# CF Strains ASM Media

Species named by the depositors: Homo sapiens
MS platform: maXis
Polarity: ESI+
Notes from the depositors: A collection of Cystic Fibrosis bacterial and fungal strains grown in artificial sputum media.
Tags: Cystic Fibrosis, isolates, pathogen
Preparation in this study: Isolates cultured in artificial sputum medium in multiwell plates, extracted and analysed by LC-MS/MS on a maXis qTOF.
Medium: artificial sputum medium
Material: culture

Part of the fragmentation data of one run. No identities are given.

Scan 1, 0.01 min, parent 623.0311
540.0042/1.00; 623.0302/0.97; 475.9913/0.46; 558.0101/0.42; 415.9733/0.39; 413.9753/0.37; 289.9457/0.33; 455.9868/0.32; 477.9860/0.30; 329.9582/0.24

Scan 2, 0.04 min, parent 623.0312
540.0067/1.00; 623.0333/0.93; 558.0195/0.66; 455.9928/0.29; 477.9853/0.29; 475.9962/0.22; 413.9773/0.22; 393.9695/0.21; 331.9477/0.21; 541.0125/0.18

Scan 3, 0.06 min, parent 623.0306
623.0324/1.00; 540.0067/0.76; 477.9927/0.64; 558.0134/0.48; 415.9730/0.32; 309.9459/0.21; 476.9854/0.20; 478.9881/0.19; 274.9365/0.19; 455.9832/0.17

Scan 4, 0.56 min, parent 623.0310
540.0067/1.00; 623.0347/0.71; 475.9930/0.31; 352.9509/0.30; 558.0157/0.30; 393.9694/0.26; 351.9552/0.24; 353.9523/0.20; 391.9890/0.20; 455.9886/0.19

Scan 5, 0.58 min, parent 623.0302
623.0355/1.00; 540.0028/0.69; 477.9900/0.36; 415.9705/0.25; 475.9975/0.22; 558.0184/0.21; 393.9677/0.20; 289.9375/0.19; 391.9729/0.16; 455.9880/0.16

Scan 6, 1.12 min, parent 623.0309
623.0341/1.00; 540.0079/0.91; 477.9839/0.67; 558.0132/0.44; 415.9723/0.42; 475.9911/0.40; 393.9709/0.37; 292.9302/0.30; 287.9514/0.28; 416.9519/0.27

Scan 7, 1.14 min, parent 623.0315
623.0341/1.00; 540.0083/0.92; 477.9903/0.39; 558.0129/0.33; 415.9711/0.25; 331.9519/0.25; 393.9736/0.24; 455.9886/0.24; 540.9989/0.23; 479.0146/0.21

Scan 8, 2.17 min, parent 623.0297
623.0295/1.00; 540.0065/0.99; 477.9962/0.51; 558.0167/0.50; 498.0122/0.25; 433.9879/0.25; 413.9760/0.23; 415.9740/0.22; 541.0042/0.20; 353.9555/0.20

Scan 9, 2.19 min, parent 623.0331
540.0057/1.00; 623.0311/1.00; 475.9909/0.59; 477.9903/0.50; 558.0137/0.45; 349.9709/0.32; 336.0146/0.27; 333.9515/0.25; 413.9686/0.23; 455.9883/0.18

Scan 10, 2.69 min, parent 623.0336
540.0073/1.00; 623.0271/0.63; 477.9938/0.46; 558.0114/0.28; 393.9810/0.24; 476.0005/0.21; 289.9369/0.21; 541.0098/0.20; 415.9708/0.18; 455.9887/0.18

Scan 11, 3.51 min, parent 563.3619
199.1446/1.00; 171.1508/0.89; 229.1553/0.67; 298.2134/0.40; 200.1478/0.34; 265.1545/0.32; 185.0907/0.31; 230.1584/0.23; 156.0340/0.20; 360.1962/0.20

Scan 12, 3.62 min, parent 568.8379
230.1135/1.00; 468.2456/0.37; 231.1149/0.36; 129.1030/0.29; 197.1311/0.28; 563.3446/0.16; 339.1990/0.16; 479.7068/0.16; 243.1682/0.15; 482.0519/0.15

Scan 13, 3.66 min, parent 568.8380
230.1119/1.00; 328.2201/0.47; 231.1172/0.26; 197.1291/0.23; 480.1173/0.21; 245.1095/0.16; 406.0891/0.14; 169.1307/0.13; 346.1944/0.12; 173.0903/0.12

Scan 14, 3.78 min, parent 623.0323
540.0052/1.00; 623.0347/0.87; 477.9956/0.35; 393.9771/0.32; 558.0156/0.32; 541.0164/0.29; 398.9582/0.22; 285.9718/0.17; 457.9814/0.17; 475.9987/0.17

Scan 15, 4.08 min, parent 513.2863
245.1131/1.00; 171.1474/0.56; 486.2711/0.41; 246.1158/0.23; 473.2925/0.22; 252.1334/0.20; 397.1650/0.17; 120.0677/0.17; 368.8486/0.16; 208.1469/0.16

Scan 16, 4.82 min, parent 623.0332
623.0291/1.00; 540.0039/0.91; 455.9877/0.57; 477.9922/0.56; 393.9665/0.35; 558.0154/0.34; 289.9414/0.25; 475.9884/0.23; 413.9792/0.21; 413.6544/0.20

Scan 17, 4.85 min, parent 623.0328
623.0364/1.00; 540.0081/0.72; 477.9877/0.31; 558.0161/0.25; 393.9691/0.23; 349.9610/0.21; 331.9514/0.19; 478.9993/0.15; 125.9888/0.14; 365.0408/0.13

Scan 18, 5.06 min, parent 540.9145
379.0327/1.00; 354.9452/0.77; 352.9464/0.66; 381.0316/0.59; 380.0363/0.32; 353.9514/0.32; 540.9120/0.29; 210.0680/0.25; 200.9526/0.25; 538.9168/0.19

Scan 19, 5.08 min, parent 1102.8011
562.8972/1.00; 560.8992/0.79; 542.9128/0.65; 563.8975/0.42; 564.8964/0.40; 540.9155/0.37; 561.8993/0.30; 541.9188/0.29; 542.9556/0.13; 566.9040/0.12

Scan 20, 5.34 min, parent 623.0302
623.0316/1.00; 540.0078/0.44; 477.9884/0.38; 558.0267/0.22; 455.9839/0.21; 393.9638/0.20; 331.9554/0.17; 415.9810/0.16; 541.0079/0.16; 476.0045/0.15

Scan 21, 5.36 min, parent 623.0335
540.0040/1.00; 623.0331/0.73; 541.0061/0.69; 309.9506/0.41; 477.9913/0.35; 455.9816/0.33; 558.0143/0.30; 478.9926/0.27; 106.0014/0.26; 389.0820/0.26

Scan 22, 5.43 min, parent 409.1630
409.1605/1.00; 78.0017/0.14; 121.0697/0.14; 180.9531/0.12; 317.9716/0.12; 237.9122/0.11; 260.2020/0.11; 349.1983/0.11; 109.0604/0.10; 198.1466/0.10

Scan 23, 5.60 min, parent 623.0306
540.0045/1.00; 621.4185/0.89; 623.0308/0.50; 477.9892/0.25; 558.0185/0.19; 411.9798/0.19; 247.9623/0.16; 409.1586/0.16; 243.0289/0.15; 393.9663/0.15

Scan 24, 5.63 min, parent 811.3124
425.1370/1.00; 426.1402/0.28; 409.1609/0.25; 427.1359/0.13; 428.1377/0.03; 422.2779/0.03; 545.0946/0.02; 412.2526/0.02; 397.8864/0.02; 429.1386/0.02

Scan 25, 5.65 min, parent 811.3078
425.1357/1.00; 426.1392/0.33; 427.1387/0.13; 409.1611/0.05; 428.1352/0.02; 242.9637/0.02; 423.2587/0.02; 105.0680/0.02; 304.9392/0.02; 326.3915/0.02

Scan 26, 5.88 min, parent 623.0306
540.0070/1.00; 623.0345/0.81; 477.9902/0.37; 393.9741/0.27; 413.9796/0.23; 415.9703/0.21; 265.9503/0.19; 245.0940/0.17; 291.9605/0.17; 558.0175/0.17

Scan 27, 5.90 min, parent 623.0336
540.0070/1.00; 623.0307/0.72; 477.9926/0.44; 393.9745/0.35; 415.9716/0.28; 558.0181/0.24; 413.9763/0.23; 455.9868/0.23; 544.4918/0.22; 395.9676/0.20

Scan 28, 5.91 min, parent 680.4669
435.0942/1.00; 680.4700/0.96; 183.1173/0.76; 234.1101/0.74; 225.0864/0.71; 454.1817/0.69; 283.0178/0.67; 287.9651/0.67; 336.2259/0.67; 140.9739/0.65

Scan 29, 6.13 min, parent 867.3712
453.1685/1.00; 454.1732/0.21; 455.1684/0.11; 437.1960/0.09; 603.5355/0.04; 421.4039/0.04; 453.2726/0.03; 773.1480/0.03; 453.9482/0.03; 606.3625/0.03

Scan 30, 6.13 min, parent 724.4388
437.1921/1.00; 438.1939/0.36; 439.1968/0.11; 120.9668/0.08; 567.0921/0.07; 568.1340/0.07; 355.7462/0.07; 400.2211/0.07; 393.3078/0.07; 453.1523/0.07

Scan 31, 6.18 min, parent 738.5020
738.5088/1.00; 437.1992/0.69; 438.1939/0.48; 644.0147/0.46; 723.4337/0.33; 170.1219/0.29; 184.0806/0.28; 164.0097/0.27; 133.0863/0.25; 577.5166/0.25

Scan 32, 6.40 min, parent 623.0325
623.0317/1.00; 540.0041/0.77; 477.9882/0.29; 475.9900/0.26; 373.9589/0.25; 289.9720/0.22; 455.9807/0.22; 522.2574/0.21; 457.9875/0.20; 621.4215/0.20

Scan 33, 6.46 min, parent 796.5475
796.5471/1.00; 151.0122/0.72; 542.3281/0.69; 372.1742/0.66; 115.0741/0.62; 162.9652/0.54; 354.3423/0.51; 566.2225/0.51; 291.2195/0.46; 298.9742/0.45

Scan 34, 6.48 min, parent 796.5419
796.5418/1.00; 139.1131/0.61; 354.2334/0.52; 414.8520/0.50; 479.2805/0.48; 151.0071/0.48; 314.3731/0.47; 467.3705/0.47; 133.0885/0.45; 794.5134/0.45

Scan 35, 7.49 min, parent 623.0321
540.0073/1.00; 623.0242/0.80; 477.9929/0.58; 558.0156/0.30; 483.3709/0.27; 319.2259/0.27; 393.9730/0.26; 323.1780/0.24; 415.9760/0.23; 413.9776/0.23

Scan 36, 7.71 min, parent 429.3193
429.3174/1.00; 119.0701/0.11; 163.1122/0.11; 369.3032/0.11; 161.0951/0.11; 214.0852/0.11; 324.3267/0.11; 144.0874/0.11; 123.0792/0.10; 167.0248/0.10

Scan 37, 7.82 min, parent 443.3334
443.3346/1.00; 283.2649/0.19; 95.0844/0.18; 120.9973/0.17; 301.2879/0.15; 311.2894/0.15; 216.9389/0.15; 162.9445/0.14; 204.9244/0.13; 223.0835/0.12

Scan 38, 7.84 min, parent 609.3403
609.3408/1.00; 467.3701/0.14; 468.3731/0.10; 184.0761/0.09; 104.1085/0.08; 351.1458/0.08; 239.2381/0.08; 455.1136/0.07; 83.0817/0.07; 209.1029/0.07

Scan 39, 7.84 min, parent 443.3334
443.3340/1.00; 283.2616/0.17; 341.3318/0.14; 212.2334/0.12; 103.1029/0.12; 109.0987/0.12; 180.8993/0.12; 213.0421/0.12; 325.2361/0.12; 140.0665/0.11

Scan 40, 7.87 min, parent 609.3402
609.3424/1.00; 311.2613/0.26; 184.0731/0.19; 467.3776/0.19; 607.3171/0.17; 272.0731/0.16; 265.1696/0.15; 144.1184/0.14; 374.1975/0.14; 464.3242/0.14

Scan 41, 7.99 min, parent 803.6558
184.0726/1.00; 185.0743/0.20; 640.1343/0.13; 614.6035/0.12; 80.0780/0.12; 630.4567/0.12; 741.1511/0.12; 425.2071/0.11; 799.6191/0.10; 619.5719/0.09

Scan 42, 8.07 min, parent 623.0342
623.0365/1.00; 540.0063/0.74; 477.9794/0.37; 215.0051/0.29; 305.1544/0.28; 354.9459/0.28; 267.2647/0.26; 413.9720/0.26; 367.1631/0.26; 475.9858/0.26

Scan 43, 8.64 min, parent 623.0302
264.2666/1.00; 623.0327/0.92; 282.2754/0.91; 540.0073/0.76; 477.9870/0.44; 455.9768/0.41; 192.1400/0.37; 233.1738/0.36; 117.0913/0.35; 287.1287/0.35

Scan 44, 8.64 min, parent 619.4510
264.2656/1.00; 184.0732/0.79; 282.2755/0.66; 617.5071/0.52; 338.1709/0.51; 337.1645/0.44; 478.3566/0.44; 115.0726/0.40; 137.0596/0.40; 462.7573/0.40

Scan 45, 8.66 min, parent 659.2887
659.2866/1.00; 551.3269/0.22; 147.1191/0.16; 213.0160/0.14; 166.0857/0.13; 582.2420/0.13; 638.3171/0.12; 210.8976/0.11; 381.2710/0.11; 391.1821/0.11

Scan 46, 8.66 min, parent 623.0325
623.0413/1.00; 540.0095/0.69; 264.2674/0.68; 477.9943/0.45; 558.0095/0.42; 604.6016/0.40; 265.2624/0.36; 475.9928/0.31; 245.9348/0.29; 203.9921/0.28

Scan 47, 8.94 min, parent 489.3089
489.3138/1.00; 323.0854/0.09; 471.3843/0.09; 487.3626/0.09; 246.0909/0.09; 473.9341/0.09; 327.1320/0.09; 181.0786/0.08; 367.1138/0.08; 345.0712/0.07

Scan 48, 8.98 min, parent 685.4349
685.4376/1.00; 184.0707/0.29; 683.5153/0.16; 239.2290/0.12; 87.0823/0.11; 646.5181/0.11; 327.2361/0.10; 490.3097/0.10; 185.0780/0.10; 291.2462/0.10

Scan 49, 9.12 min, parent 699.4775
184.0735/1.00; 117.0941/0.23; 186.1207/0.23; 175.1320/0.19; 699.4801/0.16; 157.1048/0.14; 697.6403/0.13; 244.1675/0.13; 308.0993/0.13; 171.9677/0.13

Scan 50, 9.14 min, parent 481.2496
481.2458/1.00; 333.1345/0.14; 278.2523/0.11; 478.3929/0.11; 298.2575/0.11; 176.9614/0.09; 306.2249/0.09; 227.1397/0.09; 315.1559/0.09; 196.1507/0.09

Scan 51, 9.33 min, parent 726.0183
685.4357/1.00; 587.4626/0.55; 186.1242/0.55; 686.4366/0.43; 184.0743/0.39; 117.0926/0.28; 385.2344/0.23; 588.4573/0.22; 607.3879/0.22; 291.2170/0.21

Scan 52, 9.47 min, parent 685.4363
685.4357/1.00; 203.0849/0.17; 387.2333/0.17; 121.0784/0.15; 184.0703/0.15; 608.4094/0.15; 312.2867/0.15; 542.4158/0.15; 95.0884/0.14; 644.6550/0.14

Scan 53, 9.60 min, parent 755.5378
184.0727/1.00; 186.1241/0.17; 185.0791/0.15; 302.2065/0.12; 117.0890/0.12; 599.5024/0.10; 233.1749/0.10; 125.0008/0.09; 175.1322/0.08; 753.5206/0.07

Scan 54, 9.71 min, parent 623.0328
264.2677/1.00; 540.0031/0.59; 623.0311/0.53; 265.2713/0.20; 393.9644/0.17; 477.9914/0.16; 282.2801/0.15; 621.3969/0.15; 455.9867/0.14; 340.3584/0.13

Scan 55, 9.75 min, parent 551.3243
551.3278/1.00; 264.2687/0.54; 265.2692/0.33; 282.2774/0.23; 252.2696/0.15; 105.0353/0.12; 417.8976/0.11; 251.2659/0.10; 213.1639/0.09; 325.1248/0.09

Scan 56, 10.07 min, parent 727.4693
589.5170/1.00; 590.5221/0.41; 200.1189/0.36; 184.0721/0.33; 87.0443/0.27; 685.4368/0.23; 203.1259/0.22; 727.4623/0.22; 319.2161/0.20; 261.1650/0.20

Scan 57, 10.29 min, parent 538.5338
282.2796/1.00; 283.2806/0.31; 281.2934/0.15; 299.3045/0.10; 264.2670/0.09; 256.2642/0.08; 522.5278/0.08; 283.3164/0.08; 232.8153/0.08; 266.2835/0.07

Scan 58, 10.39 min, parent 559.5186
559.5181/1.00; 282.2813/0.24; 475.2900/0.23; 363.1645/0.21; 252.0612/0.18; 557.4230/0.17; 322.2787/0.16; 133.0910/0.16; 389.2664/0.15; 419.2285/0.14

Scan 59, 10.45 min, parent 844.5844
233.1766/1.00; 117.0916/0.49; 844.5797/0.49; 118.0919/0.36; 349.2596/0.30; 684.6424/0.30; 675.4720/0.29; 234.1758/0.29; 841.5976/0.27; 822.4335/0.26

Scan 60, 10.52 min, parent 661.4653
661.4645/1.00; 489.3570/0.26; 405.2217/0.18; 242.2827/0.16; 523.4638/0.16; 265.2869/0.15; 282.2741/0.14; 490.3597/0.13; 339.2945/0.13; 341.2232/0.13

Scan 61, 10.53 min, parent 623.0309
264.2683/1.00; 540.0043/0.61; 282.2745/0.61; 477.9944/0.57; 623.0301/0.36; 541.0229/0.29; 414.0184/0.27; 340.3593/0.24; 299.3659/0.22; 311.2979/0.22

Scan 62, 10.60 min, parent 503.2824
503.2795/1.00; 457.2722/0.41; 501.5134/0.17; 501.4214/0.16; 218.9287/0.15; 200.0677/0.14; 125.0253/0.13; 500.3878/0.12; 80.9449/0.12; 123.1220/0.11

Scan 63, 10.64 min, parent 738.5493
738.5472/1.00; 184.0750/0.19; 164.0103/0.14; 735.4565/0.06; 736.4721/0.06; 577.5185/0.06; 599.5001/0.06; 313.2647/0.06; 484.3206/0.05; 597.4711/0.05

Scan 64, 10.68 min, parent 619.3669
619.3707/1.00; 617.5118/0.75; 264.2668/0.72; 604.5967/0.34; 282.2780/0.32; 265.2696/0.31; 309.1710/0.30; 615.5717/0.30; 602.5842/0.30; 379.2164/0.26

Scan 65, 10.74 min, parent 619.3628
619.3701/1.00; 264.2662/0.54; 616.5807/0.37; 311.1522/0.29; 617.4622/0.28; 617.5046/0.28; 137.0944/0.27; 363.3292/0.27; 413.9688/0.26; 602.5909/0.24

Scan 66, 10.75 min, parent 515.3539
515.3566/1.00; 197.1092/0.14; 336.8011/0.14; 469.3141/0.14; 381.8005/0.13; 120.0827/0.12; 316.8514/0.12; 513.4695/0.12; 325.8094/0.12; 302.8214/0.11

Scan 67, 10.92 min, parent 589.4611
587.5469/1.00; 459.3610/0.14; 264.2732/0.14; 139.0476/0.14; 421.2295/0.11; 105.0010/0.10; 331.2295/0.10; 587.4542/0.09; 224.0857/0.09; 458.2923/0.09

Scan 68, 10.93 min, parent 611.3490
553.3873/1.00; 313.1796/0.78; 609.3372/0.40; 222.9860/0.20; 608.4706/0.17; 291.1925/0.17; 588.8848/0.17; 87.0565/0.16; 310.3092/0.16; 315.1827/0.16

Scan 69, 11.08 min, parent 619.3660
619.3657/1.00; 539.9993/0.21; 476.0038/0.21; 264.2672/0.21; 573.3556/0.20; 617.5601/0.19; 252.2687/0.18; 227.1214/0.18; 349.9582/0.17; 335.2263/0.17

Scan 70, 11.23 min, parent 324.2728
324.2752/1.00; 112.0203/0.22; 99.0134/0.18; 309.1087/0.12; 310.3016/0.12; 86.0633/0.11; 190.0327/0.10; 137.0017/0.10; 86.0043/0.10; 100.0209/0.10

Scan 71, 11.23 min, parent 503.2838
503.2816/1.00; 501.3799/0.18; 457.1563/0.18; 458.2866/0.17; 501.3618/0.17; 251.2475/0.16; 113.0170/0.16; 399.2306/0.15; 392.8945/0.14; 213.1788/0.14

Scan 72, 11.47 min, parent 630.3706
630.3712/1.00; 264.2371/0.46; 159.1175/0.45; 113.0630/0.43; 233.1732/0.43; 628.7371/0.42; 143.1054/0.42; 569.5830/0.42; 418.3314/0.41; 302.2089/0.40

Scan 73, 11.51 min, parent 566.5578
310.3090/1.00; 282.2794/0.51; 264.2666/0.48; 299.3102/0.42; 327.3382/0.40; 309.3233/0.29; 252.2659/0.18; 283.2805/0.17; 265.2735/0.17; 274.0899/0.16

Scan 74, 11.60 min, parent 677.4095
677.4044/1.00; 623.4117/0.22; 339.0852/0.20; 554.0363/0.19; 675.3485/0.17; 520.3340/0.16; 675.6585/0.16; 507.3390/0.16; 673.6500/0.16; 318.9996/0.15

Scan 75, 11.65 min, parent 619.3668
619.3633/1.00; 616.5715/0.25; 264.2679/0.24; 228.1598/0.18; 233.7879/0.18; 353.9458/0.17; 464.2305/0.16; 349.2345/0.16; 598.5377/0.16; 575.3807/0.14

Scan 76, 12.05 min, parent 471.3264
471.3261/1.00; 469.3781/0.18; 425.2845/0.16; 316.7802/0.12; 96.9208/0.12; 91.0610/0.12; 430.2963/0.11; 283.1673/0.11; 309.0797/0.11; 178.0601/0.11

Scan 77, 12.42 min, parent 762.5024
184.0733/1.00; 762.5034/0.36; 760.4907/0.12; 167.9767/0.10; 506.2614/0.09; 186.0773/0.07; 98.9869/0.07; 211.0970/0.07; 480.2616/0.07; 720.9762/0.07

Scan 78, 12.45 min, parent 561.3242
559.3802/1.00; 561.3244/0.60; 559.5187/0.39; 206.8899/0.20; 516.3132/0.15; 310.3031/0.14; 474.4795/0.14; 306.2738/0.14; 309.3288/0.14; 379.1977/0.13

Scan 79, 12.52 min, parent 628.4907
560.5013/1.00; 561.5062/0.40; 562.5159/0.14; 589.0246/0.13; 90.9779/0.12; 203.0992/0.12; 495.6067/0.12; 282.2494/0.11; 298.9331/0.10; 327.2438/0.10

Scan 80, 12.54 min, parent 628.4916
560.5049/1.00; 561.5068/0.31; 562.5152/0.11; 559.3817/0.09; 166.9972/0.07; 561.6048/0.06; 559.5369/0.06; 243.2841/0.06; 421.0103/0.05; 173.1095/0.05

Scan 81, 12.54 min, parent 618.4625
560.5054/1.00; 616.5864/0.33; 561.5108/0.31; 615.5767/0.24; 562.5116/0.23; 560.5812/0.20; 264.2652/0.16; 114.0659/0.14; 213.1680/0.14; 578.9768/0.14

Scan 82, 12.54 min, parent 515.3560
515.3603/1.00; 49.0593/0.15; 336.8011/0.13; 512.5208/0.13; 144.0212/0.12; 137.1349/0.11; 275.2674/0.11; 232.7382/0.11; 356.8963/0.11; 393.2822/0.11

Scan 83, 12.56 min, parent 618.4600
560.5043/1.00; 574.3660/0.21; 561.5026/0.21; 615.5878/0.20; 616.5861/0.17; 562.5072/0.16; 562.4118/0.15; 335.1772/0.14; 204.1402/0.14; 539.9956/0.13

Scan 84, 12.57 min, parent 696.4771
560.5031/1.00; 561.5048/0.50; 562.5102/0.21; 552.5103/0.11; 96.9193/0.10; 359.2084/0.10; 312.2799/0.10; 173.1168/0.09; 435.9200/0.09; 198.9730/0.08

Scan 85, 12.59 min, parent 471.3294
471.3275/1.00; 149.1319/0.18; 89.0615/0.15; 360.3424/0.15; 184.1325/0.13; 145.0672/0.12; 413.1324/0.12; 467.7825/0.12; 301.1566/0.10; 353.0965/0.10

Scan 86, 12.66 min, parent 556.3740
554.4000/1.00; 314.1846/0.97; 97.1013/0.67; 87.0453/0.61; 353.2392/0.57; 120.9910/0.56; 299.3008/0.55; 304.2630/0.55; 212.2366/0.54; 300.2783/0.54

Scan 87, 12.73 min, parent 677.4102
677.4099/1.00; 607.3895/0.31; 551.3431/0.24; 292.3008/0.23; 660.6691/0.19; 537.3930/0.18; 313.1983/0.16; 265.2744/0.16; 124.0830/0.15; 329.2183/0.15

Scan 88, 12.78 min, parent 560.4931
560.4993/1.00; 515.3177/0.28; 264.2633/0.21; 558.5474/0.21; 469.3352/0.20; 541.5579/0.19; 558.4755/0.19; 111.1143/0.18; 557.6960/0.18; 175.0622/0.18

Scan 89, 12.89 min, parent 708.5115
607.3921/1.00; 663.4520/0.90; 495.2650/0.72; 551.3276/0.54; 608.3911/0.46; 664.4574/0.40; 552.3306/0.26; 609.3956/0.25; 665.4640/0.22; 496.2671/0.22

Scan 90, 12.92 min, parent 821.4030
685.4330/1.00; 686.4372/0.30; 156.1387/0.21; 161.1072/0.18; 158.1858/0.15; 687.4514/0.13; 498.3241/0.12; 226.9708/0.10; 166.1285/0.10; 734.4583/0.10

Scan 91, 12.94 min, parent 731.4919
687.4402/1.00; 686.4376/0.92; 688.4417/0.22; 685.4355/0.19; 591.5389/0.10; 184.0693/0.08; 670.6249/0.06; 689.4525/0.06; 589.5062/0.05; 565.2273/0.04

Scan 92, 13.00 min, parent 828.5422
166.0983/1.00; 283.2678/0.27; 167.1020/0.27; 760.4702/0.26; 124.0876/0.25; 537.3873/0.22; 264.2720/0.19; 762.4997/0.17; 757.0477/0.16; 165.1185/0.16

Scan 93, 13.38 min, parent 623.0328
540.0072/1.00; 623.0325/0.86; 477.9859/0.49; 475.9899/0.40; 558.0165/0.38; 265.2665/0.37; 415.9778/0.34; 455.9876/0.29; 60.0450/0.26; 212.1436/0.26

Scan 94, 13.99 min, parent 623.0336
623.0339/1.00; 540.0073/0.84; 558.0175/0.34; 477.9897/0.28; 285.9519/0.23; 413.9769/0.22; 415.9755/0.19; 393.9686/0.16; 472.2518/0.15; 415.9698/0.15

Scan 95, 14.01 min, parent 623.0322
540.0013/1.00; 623.0338/0.64; 558.0165/0.32; 477.9943/0.27; 415.9727/0.26; 475.9955/0.24; 413.9812/0.24; 455.9886/0.16; 374.0205/0.13; 602.0268/0.12
